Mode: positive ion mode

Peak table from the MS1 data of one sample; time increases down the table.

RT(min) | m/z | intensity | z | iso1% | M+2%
18.33 | 443.771 | 1.5e1 | - | - | -
18.33 | 110.975 | 1.1e1 | - | - | -
18.33 | 387.837 | 7.1e0 | - | - | -
18.33 | 739.580 | 6.1e0 | - | - | -
18.35 | 385.836 | 2.2e1 | - | - | -
18.35 | 137.961 | 1.5e1 | - | - | -
18.35 | 270.860 | 1.1e1 | - | - | -
18.37 | 255.846 | 1.5e1 | - | - | -
18.37 | 163.938 | 1.0e1 | - | - | -
18.37 | 626.614 | 1.0e1 | - | - | -
18.38 | 383.842 | 1.9e1 | - | - | -
18.38 | 702.600 | 9.7e0 | - | - | -
18.40 | 377.843 | 1.7e1 | - | - | -
18.40 | 441.748 | 1.3e1 | - | - | -
18.40 | 381.844 | 1.1e1 | - | - | -
18.40 | 101.938 | 8.3e0 | - | - | -
18.40 | 116.972 | 5.1e0 | - | - | -
18.42 | 300.856 | 2.5e1 | - | - | -
18.42 | 117.959 | 2.4e1 | - | - | -
18.42 | 156.966 | 1.9e1 | - | - | -
18.42 | 155.970 | 9.1e0 | - | - | -
18.43 | 133.973 | 1.2e1 | - | - | -
18.43 | 285.827 | 1.0e1 | - | - | -
18.47 | 297.089 | 1.8e1 | - | - | -
18.47 | 178.992 | 9.1e0 | - | - | -
18.47 | 149.947 | 6.1e0 | - | - | -
18.47 | 478.684 | 6.1e0 | - | - | -
18.47 | 534.791 | 6.1e0 | - | - | -
18.47 | 863.443 | 4.8e0 | - | - | -
18.48 | 406.753 | 1.1e1 | - | - | -
18.48 | 103.965 | 8.1e0 | - | - | -
18.50 | 259.854 | 2.2e1 | - | - | -
18.50 | 253.851 | 1.4e1 | - | - | -
18.52 | 298.855 | 2.5e1 | - | - | -
18.52 | 384.843 | 1.5e1 | - | - | -
18.52 | 383.849 | 1.5e1 | - | - | -
18.53 | 433.741 | 1.0e1 | - | - | -
18.55 | 161.968 | 1.6e1 | - | - | -
18.55 | 640.598 | 7.3e0 | - | - | -
18.55 | 345.906 | 4.9e0 | - | - | -
18.57 | 444.767 | 1.1e1 | - | - | -
18.57 | 126.970 | 8.8e0 | - | - | -
18.57 | 707.536 | 7.1e0 | - | - | -
18.57 | 103.961 | 7.1e0 | - | - | -
18.57 | 160.971 | 5.1e0 | - | - | -
18.59 | 306.891 | 1.7e1 | - | - | -
18.59 | 407.750 | 1.4e1 | - | - | -
18.59 | 377.841 | 5.1e0 | - | - | -
18.60 | 291.821 | 1.2e1 | - | - | -
18.60 | 385.839 | 1.0e1 | - | - | -
18.60 | 386.830 | 1.0e1 | - | - | -
18.62 | 300.861 | 1.6e1 | - | - | -
18.62 | 286.862 | 5.1e0 | - | - | -
18.65 | 341.810 | 1.3e1 | - | - | -
18.65 | 108.962 | 1.1e1 | - | - | -
18.67 | 147.951 | 2.1e1 | - | - | -
18.67 | 403.727 | 1.5e1 | - | - | -
18.69 | 137.962 | 1.5e1 | - | - | -
18.69 | 100.511 | 1.0e1 | - | - | -
18.69 | 221.082 | 8.1e0 | - | - | -
18.71 | 297.079 | 2.4e1 | - | - | -
18.71 | 223.064 | 9.1e0 | - | - | -
18.71 | 256.849 | 9.1e0 | - | - | -
18.72 | 163.942 | 1.7e1 | - | - | -
18.72 | 156.968 | 1.2e1 | - | - | -
18.72 | 223.987 | 6.3e0 | - | - | -
18.72 | 497.757 | 4.1e0 | - | - | -
18.74 | 144.964 | 1.5e1 | - | - | -
18.74 | 281.849 | 6.2e0 | - | - | -
18.74 | 261.820 | 4.1e0 | - | - | -
18.76 | 185.985 | 1.8e1 | - | - | -
18.76 | 125.964 | 1.7e1 | - | - | -
18.76 | 137.965 | 1.5e1 | - | - | -
18.76 | 159.972 | 1.3e1 | - | - | -
18.76 | 383.842 | 1.2e1 | - | - | -
18.76 | 340.824 | 1.2e1 | - | - | -
18.76 | 126.966 | 1.1e1 | - | - | -
18.77 | 146.954 | 1.6e1 | - | - | -
18.77 | 520.684 | 6.1e0 | - | - | -
18.77 | 280.874 | 3.0e0 | - | - | -
18.79 | 100.954 | 1.0e1 | - | - | -
18.81 | 113.938 | 6.5e0 | - | - | -
18.82 | 248.857 | 6.1e0 | - | - | -
18.84 | 195.911 | 1.2e1 | - | - | -
18.86 | 117.933 | 2.3e1 | - | - | -
18.86 | 147.951 | 1.8e1 | - | - | -
18.88 | 188.981 | 8.1e0 | - | - | -
18.88 | 124.955 | 5.1e0 | - | - | -
18.89 | 291.822 | 1.1e1 | - | - | -
18.89 | 511.700 | 4.1e0 | - | - | -
18.91 | 137.966 | 1.8e1 | - | - | -
18.91 | 112.959 | 5.1e0 | - | - | -
18.93 | 185.993 | 1.2e1 | - | - | -
18.93 | 636.665 | 4.1e0 | - | - | -
18.94 | 550.657 | 9.1e0 | - | - | -
18.94 | 546.677 | 9.1e0 | - | - | -
18.96 | 256.853 | 1.0e1 | - | - | -
18.96 | 272.870 | 9.1e0 | - | - | -
18.96 | 106.991 | 4.1e0 | - | - | -
18.98 | 410.781 | 8.1e0 | - | - | -
